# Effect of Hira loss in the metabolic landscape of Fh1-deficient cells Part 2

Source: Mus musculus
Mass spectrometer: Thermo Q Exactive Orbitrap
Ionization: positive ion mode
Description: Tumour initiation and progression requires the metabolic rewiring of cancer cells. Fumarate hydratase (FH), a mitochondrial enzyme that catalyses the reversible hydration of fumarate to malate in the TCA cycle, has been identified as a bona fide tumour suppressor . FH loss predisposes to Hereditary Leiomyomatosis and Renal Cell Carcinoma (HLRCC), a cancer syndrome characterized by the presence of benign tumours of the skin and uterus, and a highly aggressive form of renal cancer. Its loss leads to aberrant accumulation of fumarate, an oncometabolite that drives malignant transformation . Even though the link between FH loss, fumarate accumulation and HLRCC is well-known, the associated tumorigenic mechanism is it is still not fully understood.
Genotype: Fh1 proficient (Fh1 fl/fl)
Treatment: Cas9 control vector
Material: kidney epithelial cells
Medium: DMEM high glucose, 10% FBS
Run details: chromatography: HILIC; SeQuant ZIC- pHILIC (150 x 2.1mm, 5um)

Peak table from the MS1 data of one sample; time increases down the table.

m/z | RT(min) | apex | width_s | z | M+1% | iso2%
192.040 | 10.17 | 4.8e5 | 11 | - | - | -
141.113 | 10.17 | 4.6e5 | 23 | - | - | -
656.252 | 10.17 | 3.7e5 | 9 | 1 | 28 | -
403.127 | 10.17 | 3.6e5 | 10 | - | - | -
95.060 | 10.17 | 3.4e5 | 18 | - | - | -
140.011 | 10.17 | 3.3e5 | 25 | - | - | -
424.186 | 10.17 | 2.7e5 | 19 | - | - | -
131.107 | 10.17 | 2.5e5 | 21 | - | - | -
344.228 | 10.17 | 2.3e5 | 21 | - | - | -
112.087 | 10.17 | 2.2e5 | 14 | - | - | -
365.206 | 10.17 | 2.2e5 | 16 | - | - | -
339.108 | 10.17 | 2.2e5 | 5 | - | - | -
257.090 | 10.17 | 2.0e5 | 10 | - | - | -
404.236 | 10.17 | 2.0e5 | 18 | - | - | -
183.078 | 10.17 | 1.4e5 | 5 | - | - | -
339.621 | 10.17 | 1.3e5 | 10 | - | - | -
115.095 | 10.17 | 1.3e5 | 13 | - | - | -
506.296 | 10.17 | 1.2e5 | 6 | - | - | -
248.035 | 10.19 | 2.0e5 | 8 | - | - | -
405.172 | 10.19 | 1.8e5 | 16 | - | - | -
163.054 | 10.19 | 1.5e5 | 15 | - | - | -
316.126 | 10.25 | 8.0e5 | 7 | - | - | -
405.208 | 10.25 | 6.2e5 | 7 | - | - | -
130.030 | 10.25 | 5.1e5 | 5 | - | - | -
89.060 | 10.25 | 1.2e5 | 8 | - | - | -
130.033 | 10.27 | 1.5e6 | 6 | - | - | -
151.048 | 10.27 | 1.0e6 | 24 | - | - | -
90.091 | 10.27 | 4.4e5 | 5 | - | - | -
189.123 | 10.27 | 3.9e5 | 7 | - | - | -
340.153 | 10.29 | 6.5e5 | 16 | - | - | -
112.039 | 10.29 | 4.7e5 | 7 | - | - | -
125.071 | 10.29 | 4.0e5 | 12 | - | - | -
72.081 | 10.29 | 1.3e5 | 9 | - | - | -
147.026 | 10.31 | 1.3e6 | 7 | - | - | -
147.088 | 10.31 | 1.3e6 | 15 | - | - | -
85.052 | 10.31 | 2.0e5 | 14 | - | - | -
364.702 | 10.33 | 5.2e5 | 10 | - | - | -
432.280 | 10.33 | 4.5e5 | 11 | - | - | -
91.988 | 10.33 | 1.9e5 | 11 | - | - | -
230.113 | 10.33 | 1.9e5 | 5 | - | - | -
147.085 | 10.35 | 1.4e6 | 11 | - | - | -
147.064 | 10.35 | 1.1e6 | 11 | - | - | -
130.010 | 10.38 | 1.3e6 | 14 | - | - | -
147.100 | 10.38 | 1.1e6 | 12 | - | - | -
130.060 | 10.38 | 1.0e6 | 12 | - | - | -
810.132 | 10.38 | 9.0e5 | 14 | 1 | 20 | -
130.069 | 10.38 | 8.3e5 | 10 | - | - | -
185.032 | 10.38 | 5.4e5 | 19 | - | - | -
309.129 | 10.38 | 4.7e5 | 7 | - | - | -
136.112 | 10.38 | 4.3e5 | 7 | - | - | -
431.197 | 10.38 | 1.5e5 | 9 | - | - | -
147.060 | 10.40 | 1.5e6 | 12 | - | - | -
130.037 | 10.40 | 1.2e6 | 10 | - | - | -
130.092 | 10.40 | 8.3e5 | 7 | - | - | -
147.088 | 10.40 | 7.3e5 | 9 | - | - | -
130.031 | 10.40 | 5.5e5 | 9 | - | - | -
129.139 | 10.40 | 4.9e5 | 14 | - | - | -
158.154 | 10.40 | 2.7e5 | 7 | - | - | -
73.065 | 10.40 | 1.3e5 | 11 | - | - | -
383.217 | 10.42 | 3.2e5 | 34 | - | - | -
136.022 | 10.46 | 4.9e5 | 50 | - | - | -
95.060 | 10.46 | 4.2e5 | 27 | - | - | -
343.164 | 10.46 | 3.7e5 | 11 | - | - | -
117.066 | 10.46 | 2.8e5 | 7 | - | - | -
80.049 | 10.46 | 2.7e5 | 26 | - | - | -
152.032 | 10.48 | 6.7e5 | 22 | - | - | -
98.984 | 10.48 | 6.7e5 | 11 | - | - | -
190.118 | 10.48 | 5.1e5 | 9 | - | - | -
141.113 | 10.48 | 4.8e5 | 44 | - | - | -
217.107 | 10.48 | 2.6e5 | 41 | - | - | -
147.168 | 10.48 | 2.6e5 | 20 | - | - | -
186.124 | 10.48 | 2.3e5 | 13 | - | - | -
146.081 | 10.48 | 2.2e5 | 5 | - | - | -
288.225 | 10.48 | 1.8e5 | 25 | - | - | -
104.107 | 10.48 | 1.8e5 | 5 | - | - | -
246.181 | 10.50 | 3.6e5 | 10 | - | - | -
394.189 | 10.50 | 1.9e5 | 24 | - | - | -
221.138 | 10.50 | 1.8e5 | 34 | - | - | -
301.142 | 10.52 | 1.5e6 | 14 | 1 | 17 | -
315.127 | 10.52 | 6.8e5 | 11 | - | - | -
380.146 | 10.52 | 6.4e5 | 10 | - | - | -
128.071 | 10.52 | 5.3e5 | 15 | - | - | -
224.186 | 10.52 | 3.8e5 | 41 | - | - | -
147.063 | 10.52 | 3.8e5 | 7 | - | - | -
416.055 | 10.52 | 3.0e5 | 9 | - | - | -
418.052 | 10.52 | 2.9e5 | 9 | - | - | -
72.044 | 10.52 | 2.9e5 | 11 | - | - | -
100.112 | 10.52 | 2.8e5 | 14 | - | - | -
346.031 | 10.52 | 2.5e5 | 36 | - | - | -
472.265 | 10.52 | 2.4e5 | 8 | - | - | -
123.040 | 10.52 | 1.9e5 | 13 | - | - | -
286.150 | 10.52 | 1.8e5 | 5 | - | - | -
264.090 | 10.52 | 1.7e5 | 7 | - | - | -
210.170 | 10.52 | 1.5e5 | 6 | - | - | -
187.096 | 10.52 | 1.4e5 | 6 | - | - | -
445.164 | 10.54 | 1.5e6 | 16 | 1 | 16 | -
191.040 | 10.54 | 7.3e5 | 13 | - | - | -
402.128 | 10.54 | 3.9e5 | 14 | - | - | -
205.143 | 10.54 | 3.3e5 | 31 | - | - | -
280.092 | 10.54 | 2.8e5 | 11 | - | - | -
127.087 | 10.54 | 2.1e5 | 9 | - | - | -
297.148 | 10.54 | 2.0e5 | 14 | - | - | -
461.138 | 10.54 | 2.0e5 | 10 | - | - | -
89.071 | 10.54 | 1.9e5 | 9 | - | - | -
430.071 | 10.54 | 1.4e5 | 11 | - | - | -
432.068 | 10.54 | 1.3e5 | 13 | - | - | -
105.068 | 10.54 | 1.3e5 | 15 | - | - | -
656.251 | 10.56 | 3.8e5 | 11 | - | - | -
178.059 | 10.56 | 3.6e5 | 11 | - | - | -
492.280 | 10.56 | 2.0e5 | 9 | - | - | -
506.296 | 10.56 | 1.7e5 | 11 | - | - | -
576.192 | 10.56 | 1.7e5 | 15 | - | - | -
164.136 | 10.56 | 1.7e5 | 13 | - | - | -
216.066 | 10.56 | 1.7e5 | 9 | - | - | -
213.122 | 10.56 | 1.6e5 | 9 | - | - | -
328.186 | 10.56 | 1.5e5 | 9 | - | - | -
339.620 | 10.56 | 1.5e5 | 14 | - | - | -
130.159 | 10.56 | 1.4e5 | 36 | - | - | -
250.051 | 10.58 | 9.1e5 | 20 | 1 | 15 | -
157.170 | 10.58 | 4.3e5 | 27 | - | - | -
822.811 | 10.58 | 2.7e5 | 13 | - | - | -
180.159 | 10.58 | 2.0e5 | 19 | - | - | -
99.055 | 10.58 | 2.0e5 | 14 | - | - | -
94.065 | 10.58 | 1.4e5 | 32 | - | - | -
126.022 | 10.58 | 1.4e5 | 11 | - | - | -
317.154 | 10.58 | 1.3e5 | 11 | - | - | -
275.103 | 10.58 | 1.3e5 | 10 | - | - | -
251.069 | 10.60 | 7.9e5 | 11 | 1 | 14 | -
279.159 | 10.60 | 2.9e5 | 34 | - | - | -
168.044 | 10.60 | 2.6e5 | 9 | - | - | -
304.161 | 10.60 | 2.3e5 | 13 | - | - | -
203.223 | 10.60 | 2.2e5 | 24 | - | - | -
172.133 | 10.60 | 1.5e5 | 10 | - | - | -
822.309 | 10.60 | 1.4e5 | 9 | - | - | -
107.070 | 10.63 | 1.7e5 | 17 | - | - | -
731.163 | 10.63 | 1.7e5 | 13 | - | - | -
112.112 | 10.63 | 1.4e5 | 27 | - | - | -
172.097 | 10.63 | 1.3e5 | 26 | - | - | -
100.076 | 10.65 | 5.3e5 | 17 | - | - | -
174.992 | 10.65 | 2.5e5 | 19 | - | - | -
112.087 | 10.65 | 2.1e5 | 15 | - | - | -
230.186 | 10.65 | 2.0e5 | 11 | - | - | -
564.358 | 10.65 | 2.0e5 | 13 | - | - | -
74.060 | 10.65 | 1.9e5 | 27 | - | - | -
235.154 | 10.65 | 1.9e5 | 44 | - | - | -
191.128 | 10.65 | 1.8e5 | 15 | - | - | -
183.078 | 10.65 | 1.6e5 | 36 | - | - | -
147.126 | 10.65 | 1.4e5 | 11 | - | - | -
329.174 | 10.67 | 1.2e6 | 8 | 1 | 10 | -
101.060 | 10.67 | 8.7e5 | 13 | - | - | -
235.634 | 10.67 | 5.6e5 | 11 | 2 | 29 | -
241.154 | 10.67 | 4.7e5 | 27 | - | - | -
132.102 | 10.67 | 2.8e5 | 31 | - | - | -
822.558 | 10.67 | 2.2e5 | 27 | - | - | -
97.040 | 10.67 | 2.0e5 | 15 | - | - | -
332.185 | 10.67 | 1.4e5 | 15 | - | - | -
470.260 | 10.67 | 1.4e5 | 7 | - | - | -
142.086 | 10.67 | 1.3e5 | 14 | - | - | -
367.164 | 10.69 | 9.1e5 | 19 | 1 | 18 | -
688.113 | 10.69 | 5.3e5 | 9 | 1 | 27 | -
382.200 | 10.69 | 4.7e5 | 15 | - | - | -
212.127 | 10.69 | 4.2e5 | 22 | - | - | -
333.569 | 10.69 | 3.1e5 | 9 | - | - | -
311.123 | 10.69 | 1.8e5 | 8 | - | - | -
361.221 | 10.69 | 1.7e5 | 11 | - | - | -
163.054 | 10.69 | 1.5e5 | 15 | - | - | -
408.209 | 10.69 | 1.3e5 | 14 | - | - | -
150.112 | 10.69 | 1.3e5 | 21 | - | - | -
275.258 | 10.69 | 1.2e5 | 15 | - | - | -
634.269 | 10.69 | 1.2e5 | 5 | - | - | -
139.050 | 10.69 | 1.2e5 | 13 | - | - | -
125.107 | 10.69 | 1.2e5 | 7 | - | - | -
276.195 | 10.71 | 4.3e5 | 27 | - | - | -
195.122 | 10.71 | 2.5e5 | 37 | - | - | -
288.074 | 10.71 | 2.3e5 | 7 | - | - | -
404.187 | 10.71 | 2.2e5 | 37 | - | - | -
276.155 | 10.71 | 2.0e5 | 11 | - | - | -
370.052 | 10.71 | 2.0e5 | 7 | - | - | -
387.198 | 10.71 | 1.8e5 | 9 | - | - | -
156.070 | 10.71 | 1.7e5 | 10 | - | - | -
405.172 | 10.71 | 1.6e5 | 16 | - | - | -
404.037 | 10.71 | 1.4e5 | 7 | - | - | -
167.106 | 10.71 | 1.2e5 | 12 | - | - | -
212.078 | 10.73 | 5.3e5 | 10 | - | - | -
157.074 | 10.73 | 3.4e5 | 14 | - | - | -
332.005 | 10.73 | 2.8e5 | 31 | - | - | -
263.106 | 10.73 | 2.1e5 | 19 | - | - | -
200.172 | 10.73 | 2.0e5 | 22 | - | - | -
365.105 | 10.73 | 1.7e5 | 17 | - | - | -
222.170 | 10.73 | 1.6e5 | 18 | - | - | -
115.075 | 10.73 | 1.5e5 | 11 | - | - | -
731.275 | 10.73 | 1.4e5 | 24 | - | - | -
152.049 | 10.73 | 1.4e5 | 6 | - | - | -
402.040 | 10.73 | 1.4e5 | 10 | - | - | -
109.076 | 10.73 | 1.3e5 | 20 | - | - | -
686.097 | 10.75 | 4.3e5 | 10 | - | - | -
332.999 | 10.75 | 3.4e5 | 35 | - | - | -
399.144 | 10.75 | 2.5e5 | 19 | - | - | -
157.097 | 10.75 | 2.1e5 | 37 | - | - | -
343.164 | 10.75 | 2.0e5 | 10 | - | - | -
